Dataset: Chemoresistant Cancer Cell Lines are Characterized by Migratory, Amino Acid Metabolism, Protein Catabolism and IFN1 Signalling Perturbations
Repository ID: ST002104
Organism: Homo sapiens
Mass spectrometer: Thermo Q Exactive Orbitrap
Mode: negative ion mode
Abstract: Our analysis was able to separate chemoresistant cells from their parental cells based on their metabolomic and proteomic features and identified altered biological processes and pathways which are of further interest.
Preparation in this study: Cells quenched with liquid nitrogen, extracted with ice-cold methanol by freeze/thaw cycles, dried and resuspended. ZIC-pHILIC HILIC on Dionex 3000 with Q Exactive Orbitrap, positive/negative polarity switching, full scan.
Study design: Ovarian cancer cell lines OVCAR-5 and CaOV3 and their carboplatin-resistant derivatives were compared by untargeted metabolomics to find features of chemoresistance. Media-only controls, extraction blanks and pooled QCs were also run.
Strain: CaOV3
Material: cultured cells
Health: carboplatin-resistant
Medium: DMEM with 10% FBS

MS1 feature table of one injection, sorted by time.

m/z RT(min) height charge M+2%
359.3064 3.64 1.0e6 - -
398.3263 3.64 1.0e6 - -
579.5278 3.64 8.8e5 - -
255.1730 3.64 8.0e5 - -
181.0537 3.67 7.7e5 - -
242.9099 3.67 7.6e5 - -
181.1230 3.69 3.1e6 - -
169.1230 3.69 3.0e6 - -
498.2884 3.69 2.9e6 1 -
253.1439 3.69 2.5e6 - -
329.1902 3.70 1.3e6 - -
240.9128 3.70 1.2e6 - -
211.1335 3.70 8.9e5 - -
420.2963 3.70 5.7e5 - -
94.9804 3.72 9.2e5 - -
474.2855 3.72 8.3e5 - -
229.7908 3.72 7.9e5 - -
716.6107 3.72 6.5e5 - -
215.1649 3.73 1.6e6 - -
424.3419 3.73 1.0e6 - -
221.1543 3.73 7.1e5 - -
489.3019 3.75 3.4e6 - -
713.4728 3.75 3.0e6 - -
582.3397 3.75 1.8e6 - -
714.5760 3.75 8.3e5 - -
315.7307 3.75 7.8e5 - -
724.5978 3.75 7.7e5 - -
283.2024 3.75 7.2e5 - -
331.2757 3.75 6.8e5 - -
224.8012 3.75 5.5e5 - -
715.4709 3.76 1.3e6 - -
249.0317 3.76 1.2e6 - -
132.8779 3.76 1.1e6 - -
470.6314 3.76 7.0e5 - -
670.4579 3.76 6.7e5 - -
255.1804 3.78 1.3e6 - -
129.0554 3.78 9.6e5 - -
134.8545 3.81 1.4e6 - -
490.3048 3.81 9.6e5 - -
740.4994 3.81 8.5e5 - -
